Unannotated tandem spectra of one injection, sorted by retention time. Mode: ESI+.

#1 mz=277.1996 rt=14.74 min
**> 20 %** 79.055, 81.071, 91.054, 93.070, 95.085, 107.086, 121.101, 135.115
**≤ 20 %** 67.054, 69.068, 77.040, 83.084, 94.075, 105.069, 108.085, 109.100, 110.106, 117.072, 119.085, 122.101, 129.067, 133.099, 136.121, 149.130, 159.117, 161.126

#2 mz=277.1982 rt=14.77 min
**> 20 %** 67.053, 79.053, 81.070, 91.054, 93.070, 95.086, 107.085, 121.101, 135.117
**≤ 20 %** 69.071, 77.038, 83.085, 94.076, 95.046, 105.071, 109.101, 119.087, 133.100, 133.129, 136.121, 147.116, 149.132, 161.132

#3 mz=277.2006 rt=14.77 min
**> 20 %** 79.055, 81.069, 91.054, 93.070, 95.086, 107.086, 121.100, 135.116
**≤ 20 %** 67.054, 69.071, 77.038, 80.058, 83.047, 83.089, 94.081, 105.070, 109.095, 119.087, 133.101, 136.118, 147.113, 149.133

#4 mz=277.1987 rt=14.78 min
**> 20 %** 79.054, 81.069, 91.055, 93.070, 95.085, 107.086, 121.102, 135.116
**≤ 20 %** 67.056, 69.070, 77.040, 80.056, 83.085, 94.073, 97.104, 105.071, 109.103, 119.085, 122.104, 133.101, 149.133

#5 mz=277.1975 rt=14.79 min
**> 20 %** 67.053, 79.053, 81.069, 91.054, 93.070, 95.086, 107.086, 121.100, 135.116
**≤ 20 %** 69.069, 77.037, 80.059, 94.074, 105.068, 109.101, 119.084, 133.099, 147.116, 149.131

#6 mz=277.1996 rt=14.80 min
**> 20 %** 67.055, 79.054, 81.070, 91.056, 93.070, 107.086, 121.100, 135.117
**≤ 20 %** 69.071, 71.049, 77.038, 80.059, 83.086, 92.061, 94.073, 95.050, 95.086, 105.072, 109.100, 119.087, 133.097, 147.119, 150.140, 161.128

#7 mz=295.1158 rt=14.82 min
**> 20 %** 119.089, 121.145, 215.110, 223.117, 233.993, 252.074, 253.092, 262.102, 265.083, 267.181, 280.140, 280.199

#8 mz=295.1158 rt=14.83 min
**> 20 %** 93.072, 154.076, 169.096, 197.095, 215.110, 219.078, 224.118, 234.072, 237.057, 239.081, 249.125, 252.084, 262.082, 263.105, 265.085, 266.089, 277.118, 277.217, 279.103, 280.118

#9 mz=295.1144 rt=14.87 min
**> 20 %** 81.070, 197.096, 215.104, 237.055, 237.164, 249.131, 252.079, 265.093, 280.121

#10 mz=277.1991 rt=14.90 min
**> 20 %** 79.054, 81.069, 91.054, 93.071, 107.085, 121.103, 135.117
**≤ 20 %** 67.055, 69.070, 77.038, 80.056, 83.050, 83.083, 94.073, 95.085, 105.070, 109.102, 119.087, 122.102, 133.099, 143.087, 147.116, 149.131

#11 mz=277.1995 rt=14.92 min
**> 20 %** 67.054, 79.054, 81.071, 91.055, 93.071, 107.086, 121.104, 135.116
**≤ 20 %** 69.068, 77.039, 83.047, 83.085, 94.072, 95.087, 105.071, 109.102, 119.086, 133.100, 136.118, 147.114, 149.134

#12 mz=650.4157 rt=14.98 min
**> 20 %** 299.201, 317.211, 318.216
**≤ 20 %** 109.103, 175.072, 187.065, 189.094, 191.098, 193.088, 201.092, 208.106, 215.107, 233.134, 243.142, 261.144, 300.208, 303.124, 315.191, 334.233, 335.175, 549.204

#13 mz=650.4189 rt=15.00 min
**> 20 %** 243.141, 299.202, 300.206, 317.214, 318.213
**≤ 20 %** 175.079, 189.089, 201.089, 221.125, 261.145, 281.184, 303.131, 319.213, 334.236, 335.239

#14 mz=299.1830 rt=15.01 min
**> 20 %** 69.069, 81.069, 137.061, 149.060, 161.059, 161.090, 175.076, 187.076, 189.089, 201.090, 215.109, 217.124, 243.137
**≤ 20 %** 83.086, 95.087, 109.102, 121.062, 159.082, 162.059, 188.081, 190.094, 203.108, 211.123, 225.127, 228.112, 229.120, 244.142, 257.149

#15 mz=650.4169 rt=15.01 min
**> 20 %** 299.201, 300.205, 317.211, 318.217
**≤ 20 %** 175.075, 207.101, 217.119, 243.136, 261.150

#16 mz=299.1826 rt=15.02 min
**> 20 %** 69.069, 81.070, 149.060, 161.060, 161.093, 187.077, 189.091, 243.138
**≤ 20 %** 79.053, 95.087, 109.102, 121.064, 137.059, 159.079, 162.062, 163.076, 173.097, 175.074, 188.080, 190.094, 201.095, 203.105, 215.107, 217.122, 228.113, 229.125, 244.142, 257.153

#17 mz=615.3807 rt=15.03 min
**> 20 %** 189.092, 299.200, 300.206
**≤ 20 %** 109.101, 137.056, 175.074, 203.106, 229.122, 243.137, 257.152, 297.184, 315.198, 317.208

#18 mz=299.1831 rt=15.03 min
**> 20 %** 69.069, 81.070, 149.059, 161.059, 161.091, 187.075, 189.091, 215.105, 243.138
**≤ 20 %** 83.085, 95.087, 109.101, 121.066, 137.059, 147.078, 159.080, 162.062, 163.075, 175.076, 177.092, 190.096, 201.090, 203.107, 217.124, 228.114, 229.121, 244.140, 257.153

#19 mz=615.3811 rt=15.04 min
**> 20 %** 189.090, 299.201, 300.205
**≤ 20 %** 109.102, 137.061, 161.058, 175.077, 191.108, 203.107, 229.120, 243.138, 257.155, 297.186, 315.196, 317.212

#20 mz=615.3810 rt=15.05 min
**> 20 %** 189.091, 299.201, 300.204
**≤ 20 %** 109.101, 137.059, 175.075, 191.105, 203.106, 217.122, 243.137, 257.154, 297.186, 315.195, 317.212

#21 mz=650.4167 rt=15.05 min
**> 20 %** 299.201, 317.211, 318.215
**≤ 20 %** 123.117, 175.076, 189.093, 207.103, 243.138, 300.206

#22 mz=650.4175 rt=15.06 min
**> 20 %** 299.201, 317.212
**≤ 20 %** 123.116, 175.076, 189.089, 243.139, 300.204, 318.217

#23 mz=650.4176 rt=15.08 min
**> 20 %** 299.201, 317.212, 318.216
**≤ 20 %** 123.117, 175.075, 189.090, 207.100, 243.138, 261.147, 300.203

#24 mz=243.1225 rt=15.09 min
**> 20 %** 155.087, 156.095, 169.102, 171.076, 173.098, 182.111, 187.072, 197.093, 197.129, 201.089, 202.096, 210.111, 213.101, 214.099, 215.106, 215.143, 225.129, 228.114
**≤ 20 %** 143.084, 159.075, 168.085, 187.151, 188.076, 195.086, 198.132, 200.077, 207.119, 226.137

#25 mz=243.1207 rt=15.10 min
**> 20 %** 155.086, 161.066, 169.104, 173.095, 182.108, 187.074, 197.134, 201.093, 213.090, 214.103, 215.145, 225.126, 228.113
**≤ 20 %** 131.082, 156.092, 167.079, 185.089, 187.143, 188.080, 192.106, 196.089, 199.089, 200.083, 200.111, 202.093, 210.105, 215.197, 216.148

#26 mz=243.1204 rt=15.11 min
**> 20 %** 145.101, 155.087, 157.102, 159.078, 161.057, 169.098, 182.111, 185.129, 187.077, 188.082, 197.134, 201.092, 210.101, 215.109, 215.143, 225.128, 228.117, 229.118
**≤ 20 %** 156.093, 159.120, 183.116, 195.079, 198.111, 199.070, 202.100, 213.090, 213.128, 226.137

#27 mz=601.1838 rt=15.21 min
**> 20 %** 299.201, 300.205, 301.211, 343.078, 583.198, 584.203, 599.467
**≤ 20 %** 335.228, 571.253

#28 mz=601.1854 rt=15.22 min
**> 20 %** 300.199, 583.200, 584.196
**≤ 20 %** 299.201, 343.079, 344.096, 571.199, 585.206

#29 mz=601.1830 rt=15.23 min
**> 20 %** 300.207, 301.199, 343.088, 583.198, 583.324, 584.207
**≤ 20 %** 228.113, 299.201, 300.323, 571.162, 587.330

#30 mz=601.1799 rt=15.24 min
**> 20 %** 299.208, 301.209, 343.084, 540.184, 571.212, 572.202, 583.196, 583.307, 584.206

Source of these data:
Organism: Eremophila duttonii
Mass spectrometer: micrOTOF-Q II
Sample: phylogenetic clade: h; material: leaf extract; setting: eremean
Title: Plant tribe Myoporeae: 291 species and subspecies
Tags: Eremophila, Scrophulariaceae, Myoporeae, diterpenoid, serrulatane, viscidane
